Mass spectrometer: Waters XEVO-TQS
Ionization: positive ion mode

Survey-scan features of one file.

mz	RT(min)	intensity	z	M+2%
268.626	4.20	1.8e7	-	-
356.777	4.20	1.8e7	-	-
144.683	4.20	1.6e7	-	-
263.248	4.20	1.6e7	-	-
358.505	4.20	1.6e7	-	-
358.953	4.20	1.5e7	-	-
145.195	4.20	1.5e7	-	-
349.287	4.20	1.4e7	-	-
357.033	4.20	1.4e7	-	-
356.585	4.20	1.2e7	-	-
267.794	4.22	3.4e7	-	-
267.602	4.22	2.6e7	-	-
262.736	4.22	2.3e7	-	-
263.056	4.22	2.2e7	-	-
262.672	4.22	2.1e7	-	-
356.905	4.22	1.7e7	-	-
344.806	4.22	1.6e7	-	-
359.018	4.22	1.5e7	-	-
359.082	4.22	1.3e7	-	-
161.905	4.22	1.2e7	-	-
162.033	4.22	1.2e7	-	-
542.606	4.22	1.0e7	-	-
267.858	4.24	3.6e7	-	-
267.666	4.24	3.1e7	-	-
262.544	4.24	1.7e7	-	-
267.410	4.24	1.5e7	-	-
356.649	4.24	1.4e7	-	-
358.313	4.24	1.3e7	-	-
348.775	4.24	1.2e7	-	-
799.919	4.24	1.1e7	-	-
145.003	4.26	1.9e7	-	-
358.761	4.26	1.6e7	-	-
267.538	4.28	2.5e7	-	-
799.087	4.30	1.5e7	-	-
387.760	4.30	1.3e7	-	-
798.447	4.31	1.4e7	-	-
799.855	4.31	1.1e7	-	-
799.023	4.33	1.4e7	-	-
542.478	4.33	1.2e7	-	-
799.791	4.33	1.1e7	-	-
686.243	4.33	1.1e7	-	-
799.343	4.35	1.3e7	-	-
609.689	4.35	1.3e7	-	-
460.543	4.35	1.2e7	-	-
362.858	4.35	1.2e7	-	-
609.561	4.35	1.0e7	-	-
162.097	4.35	9.8e6	-	-
402.291	4.37	1.3e7	-	-
402.227	4.37	1.2e7	-	-
610.201	4.37	1.2e7	-	-
541.966	4.37	1.2e7	-	-
239.754	4.37	1.1e7	-	-
832.114	4.37	1.0e7	-	-
798.383	4.37	1.0e7	-	-
686.819	4.37	9.8e6	-	-
798.767	4.39	1.7e7	-	-
798.575	4.39	1.5e7	-	-
686.371	4.39	1.2e7	-	-
542.350	4.39	1.2e7	-	-
799.535	4.39	1.2e7	-	-
334.756	4.39	1.1e7	-	-
800.047	4.39	1.1e7	-	-
798.703	4.40	1.5e7	-	-
685.731	4.40	1.4e7	-	-
757.355	4.40	1.2e7	-	-
799.727	4.40	1.2e7	-	-
799.983	4.40	1.2e7	-	-
570.451	4.40	1.2e7	-	-
799.599	4.40	1.2e7	-	-
140.329	4.42	2.7e7	-	-
799.663	4.42	1.2e7	-	-
831.794	4.42	9.9e6	-	-
798.639	4.44	1.6e7	-	-
609.817	4.44	1.2e7	-	-
402.419	4.44	1.2e7	-	-
570.195	4.46	1.2e7	-	-
570.579	4.46	1.1e7	-	-
344.550	4.50	3.3e7	-	-
128.421	4.50	2.9e7	-	-
344.422	4.50	2.1e7	-	-
516.618	4.50	1.9e7	-	-
344.806	4.51	3.6e7	-	-
129.317	4.51	3.6e7	-	-
292.377	4.51	3.4e7	-	-
344.934	4.51	3.4e7	-	-
270.226	4.51	3.4e7	-	-
227.014	4.51	3.2e7	-	-
374.381	4.51	3.2e7	-	-
226.950	4.51	3.1e7	-	-
227.078	4.51	2.9e7	-	-
226.886	4.51	2.7e7	-	-
227.142	4.51	2.7e7	-	-
226.694	4.51	2.7e7	-	-
226.822	4.53	3.3e7	-	-
344.614	4.53	3.3e7	-	-
345.126	4.53	3.2e7	-	-
345.190	4.53	3.1e7	-	-
344.486	4.53	2.7e7	-	-
263.184	4.53	2.4e7	-	-
345.254	4.53	2.4e7	-	-
344.678	4.55	3.6e7	-	-
262.992	4.55	3.3e7	-	-
263.056	4.55	3.2e7	-	-
262.928	4.55	3.0e7	-	-
262.800	4.55	3.0e7	-	-
262.736	4.55	2.9e7	-	-
263.120	4.55	2.7e7	-	-
262.672	4.55	2.6e7	-	-
262.608	4.55	2.6e7	-	-
262.544	4.55	2.3e7	-	-
262.864	4.57	2.7e7	-	-
145.003	4.57	1.7e7	-	-
144.747	4.57	1.7e7	-	-
145.195	4.59	1.5e7	-	-
349.031	4.59	1.3e7	-	-
348.903	4.59	1.2e7	-	-
348.839	4.59	1.2e7	-	-
356.713	4.61	1.9e7	-	-
144.875	4.61	1.8e7	-	-
144.683	4.61	1.7e7	-	-
460.352	4.61	1.5e7	-	-
349.159	4.61	1.3e7	-	-
357.161	4.61	1.3e7	-	-
402.035	4.62	1.2e7	-	-
415.286	4.62	1.0e7	-	-
180.983	4.64	3.5e7	-	-
180.791	4.64	3.4e7	-	-
180.727	4.64	3.1e7	-	-
180.663	4.64	2.9e7	-	-
145.131	4.64	1.6e7	-	-
180.599	4.66	2.5e7	-	-
460.031	4.66	1.2e7	-	-
348.967	4.68	1.4e7	-	-
799.983	4.68	1.2e7	-	-
239.754	4.68	1.1e7	-	-
180.919	4.70	3.5e7	-	-
516.426	4.70	1.5e7	-	-
180.855	4.71	3.4e7	-	-
542.542	4.71	1.2e7	-	-
305.692	4.73	1.2e7	-	-
181.303	4.75	2.3e7	-	-
402.419	4.77	1.3e7	-	-
240.522	4.79	1.6e7	-	-
799.855	4.79	1.2e7	-	-
760.811	4.79	1.1e7	-	-
799.023	4.81	1.9e7	-	-
181.239	4.82	3.2e7	-	-
798.383	4.82	1.3e7	-	-
460.095	4.82	1.2e7	-	-
570.451	4.82	1.1e7	-	-
140.329	4.84	2.7e7	-	-
139.497	4.86	2.0e7	-	-
356.393	4.86	1.3e7	-	-
459.967	4.86	1.3e7	-	-
252.941	4.86	1.2e7	-	-
460.031	4.88	1.3e7	-	-
460.287	4.88	1.3e7	-	-
760.747	4.88	1.2e7	-	-
459.839	4.90	1.7e7	-	-
459.903	4.90	1.4e7	-	-
460.480	4.90	1.2e7	-	-
326.305	4.90	1.2e7	-	-
609.561	4.90	1.1e7	-	-
240.202	4.91	2.2e7	-	-
240.330	4.91	2.2e7	-	-
240.266	4.91	2.2e7	-	-
240.010	4.91	2.0e7	-	-
239.882	4.91	2.0e7	-	-
239.818	4.91	1.5e7	-	-
402.291	4.91	1.3e7	-	-
686.371	4.91	1.3e7	-	-
460.415	4.91	1.2e7	-	-
239.946	4.93	1.9e7	-	-
610.201	4.93	1.3e7	-	-
534.285	4.93	1.3e7	-	-
402.163	4.93	1.2e7	-	-
542.094	4.97	1.4e7	-	-
305.692	4.97	1.2e7	-	-
326.498	4.97	1.1e7	-	-
362.730	4.99	1.8e7	-	-
181.367	4.99	1.5e7	-	-
610.137	4.99	1.4e7	-	-
161.841	4.99	1.1e7	-	-
349.159	5.01	1.2e7	-	-
487.813	5.02	1.7e7	-	-
542.350	5.02	1.4e7	-	-
710.054	5.02	1.1e7	-	-
161.713	5.02	1.0e7	-	-
387.952	5.04	2.1e7	-	-
401.971	5.06	1.3e7	-	-
578.004	5.06	1.3e7	-	-
683.362	5.08	1.3e7	-	-
139.561	5.10	3.3e7	-	-
487.749	5.10	2.0e7	-	-
610.265	5.10	1.2e7	-	-
460.223	5.10	1.1e7	-	-
831.858	5.10	1.0e7	-	-
240.074	5.11	2.1e7	-	-
798.767	5.11	1.9e7	-	-
542.030	5.11	1.2e7	-	-
578.068	5.13	1.2e7	-	-
460.287	5.15	1.2e7	-	-
459.775	5.17	2.4e7	-	-
516.618	5.17	1.4e7	-	-
460.415	5.17	1.2e7	-	-
487.877	5.17	1.1e7	-	-
800.175	5.17	1.1e7	-	-
798.319	5.17	1.1e7	-	-
542.414	5.21	1.3e7	-	-
534.413	5.21	1.1e7	-	-
349.095	5.21	1.1e7	-	-
799.791	5.22	1.3e7	-	-
362.794	5.22	1.3e7	-	-
162.225	5.24	1.2e7	-	-
445.949	5.24	1.2e7	-	-
542.158	5.26	1.3e7	-	-
460.031	5.26	1.3e7	-	-
402.419	5.26	1.2e7	-	-
542.478	5.28	1.3e7	-	-
609.625	5.30	1.4e7	-	-
460.223	5.30	1.1e7	-	-
800.111	5.32	1.4e7	-	-
799.919	5.32	1.3e7	-	-
401.971	5.32	1.2e7	-	-
490.053	5.33	1.1e7	-	-
516.362	5.35	1.4e7	-	-
578.132	5.35	1.3e7	-	-
622.042	5.35	1.3e7	-	-
516.618	5.35	1.1e7	-	-
388.400	5.39	2.3e7	-	-
402.035	5.39	1.3e7	-	-
578.388	5.39	1.2e7	-	-
387.824	5.41	1.7e7	-	-
387.760	5.41	1.3e7	-	-
490.117	5.41	1.2e7	-	-
445.885	5.41	1.1e7	-	-
798.959	5.42	1.9e7	-	-
402.355	5.42	1.4e7	-	-
799.215	5.44	1.7e7	-	-
533.901	5.44	1.1e7	-	-
356.649	5.46	1.8e7	-	-
250.509	5.46	1.2e7	-	-
609.689	5.48	1.5e7	-	-
181.367	5.48	1.1e7	-	-
388.208	5.50	2.3e7	-	-
460.095	5.52	1.2e7	-	-
542.542	5.52	1.2e7	-	-
542.222	5.53	1.5e7	-	-
358.633	5.55	2.5e7	-	-
388.656	5.55	1.2e7	-	-
622.170	5.55	1.1e7	-	-
144.747	5.57	1.6e7	-	-
359.146	5.57	1.5e7	-	-
161.713	5.57	1.3e7	-	-
402.419	5.57	1.1e7	-	-
798.511	5.59	1.8e7	-	-
402.291	5.59	1.4e7	-	-
578.388	5.59	1.2e7	-	-
356.393	5.61	1.6e7	-	-
516.170	5.61	1.4e7	-	-
799.919	5.61	1.3e7	-	-
240.394	5.62	2.1e7	-	-
799.983	5.62	1.2e7	-	-
800.047	5.62	1.2e7	-	-
144.619	5.62	1.1e7	-	-
357.033	5.66	1.8e7	-	-
799.663	5.66	1.4e7	-	-
577.876	5.66	1.3e7	-	-
577.940	5.68	1.4e7	-	-
686.435	5.68	1.3e7	-	-
356.841	5.70	1.9e7	-	-
489.989	5.70	1.2e7	-	-
490.053	5.70	1.2e7	-	-
799.087	5.72	1.9e7	-	-
356.521	5.72	1.6e7	-	-
799.407	5.72	1.6e7	-	-
459.903	5.72	1.2e7	-	-
621.978	5.73	1.3e7	-	-
799.599	5.75	1.3e7	-	-
799.919	5.75	1.2e7	-	-
359.018	5.77	1.9e7	-	-
162.225	5.77	1.3e7	-	-
799.727	5.77	1.3e7	-	-
534.093	5.79	1.3e7	-	-
402.419	5.79	1.3e7	-	-
387.760	5.79	1.3e7	-	-
446.077	5.79	1.2e7	-	-
687.075	5.79	1.2e7	-	-
542.094	5.81	1.3e7	-	-
799.855	5.83	1.4e7	-	-
445.821	5.83	1.3e7	-	-
445.885	5.83	1.2e7	-	-
516.426	5.83	1.1e7	-	-
240.458	5.86	1.9e7	-	-
610.137	5.86	1.4e7	-	-
609.561	5.86	1.2e7	-	-
750.762	5.86	1.2e7	-	-
358.441	5.88	2.1e7	-	-
356.777	5.88	1.9e7	-	-
542.158	5.88	1.4e7	-	-
750.954	5.88	1.1e7	-	-
388.016	5.90	2.1e7	-	-
253.197	5.90	1.4e7	-	-
401.907	5.90	1.3e7	-	-
516.042	5.90	1.2e7	-	-
145.003	5.92	1.4e7	-	-
144.939	5.92	1.3e7	-	-
145.195	5.92	1.2e7	-	-
609.945	5.93	1.6e7	-	-
402.099	5.93	1.5e7	-	-
610.009	5.93	1.5e7	-	-
490.181	5.93	1.3e7	-	-
161.649	5.93	1.2e7	-	-
388.272	5.95	2.4e7	-	-
798.383	5.97	1.5e7	-	-
610.073	5.97	1.5e7	-	-
144.683	5.97	1.3e7	-	-
359.594	5.99	2.5e7	-	-
358.377	5.99	2.2e7	-	-
798.639	5.99	1.8e7	-	-
609.625	5.99	1.3e7	-	-
798.319	5.99	1.2e7	-	-
799.599	5.99	1.2e7	-	-
798.895	6.03	1.8e7	-	-
750.890	6.03	1.4e7	-	-
799.983	6.03	1.4e7	-	-
305.628	6.04	2.1e7	-	-
388.528	6.04	1.9e7	-	-
798.831	6.04	1.8e7	-	-
799.151	6.04	1.7e7	-	-
402.419	6.04	1.4e7	-	-
179.382	6.06	1.5e7	-	-
357.097	6.06	1.5e7	-	-
402.355	6.06	1.4e7	-	-
305.692	6.06	1.4e7	-	-
341.413	6.06	1.3e7	-	-
459.903	6.06	1.2e7	-	-
270.290	6.08	2.2e7	-	-
358.825	6.08	2.2e7	-	-
358.953	6.08	2.2e7	-	-
356.585	6.08	1.8e7	-	-
750.826	6.08	1.4e7	-	-
622.362	6.08	1.4e7	-	-
666.144	6.08	1.2e7	-	-
799.855	6.08	1.2e7	-	-
342.053	6.08	1.2e7	-	-
358.697	6.10	2.3e7	-	-
622.042	6.10	1.4e7	-	-
358.890	6.12	2.2e7	-	-
799.343	6.12	1.6e7	-	-
356.457	6.12	1.4e7	-	-
759.467	6.13	3.0e7	-	-
683.426	6.13	2.2e7	-	-
268.434	6.13	1.7e7	-	-
610.201	6.13	1.4e7	-	-
516.362	6.13	1.3e7	-	-
666.080	6.13	1.2e7	-	-
341.477	6.13	1.2e7	-	-
446.141	6.13	1.2e7	-	-
359.082	6.15	2.0e7	-	-
798.703	6.15	1.9e7	-	-
387.888	6.15	1.9e7	-	-
533.837	6.15	1.5e7	-	-
490.245	6.15	1.3e7	-	-
145.131	6.15	1.3e7	-	-
533.773	6.15	1.3e7	-	-
799.663	6.15	1.3e7	-	-
798.319	6.15	1.2e7	-	-
542.286	6.17	1.5e7	-	-
445.885	6.17	1.3e7	-	-
516.042	6.17	1.3e7	-	-
178.550	6.19	2.6e7	-	-
799.471	6.19	1.5e7	-	-
750.762	6.19	1.4e7	-	-
515.978	6.19	1.3e7	-	-
577.812	6.19	1.2e7	-	-
267.474	6.21	3.2e7	-	-
490.117	6.21	1.4e7	-	-
388.464	6.23	2.1e7	-	-
799.279	6.23	1.6e7	-	-
145.003	6.23	1.4e7	-	-
686.435	6.23	1.3e7	-	-
358.761	6.24	2.3e7	-	-
240.138	6.24	2.1e7	-	-
686.307	6.24	1.6e7	-	-
799.919	6.24	1.2e7	-	-
490.373	6.24	1.2e7	-	-
402.355	6.26	1.3e7	-	-
684.963	6.28	2.9e7	-	-
683.362	6.28	1.5e7	-	-
387.760	6.28	1.2e7	-	-
144.939	6.32	1.4e7	-	-
685.091	6.33	2.6e7	-	-
358.569	6.33	2.4e7	-	-
239.818	6.33	1.5e7	-	-
252.429	6.33	1.3e7	-	-
358.505	6.35	2.4e7	-	-
388.336	6.35	2.4e7	-	-
267.410	6.35	2.3e7	-	-
685.283	6.35	2.2e7	-	-
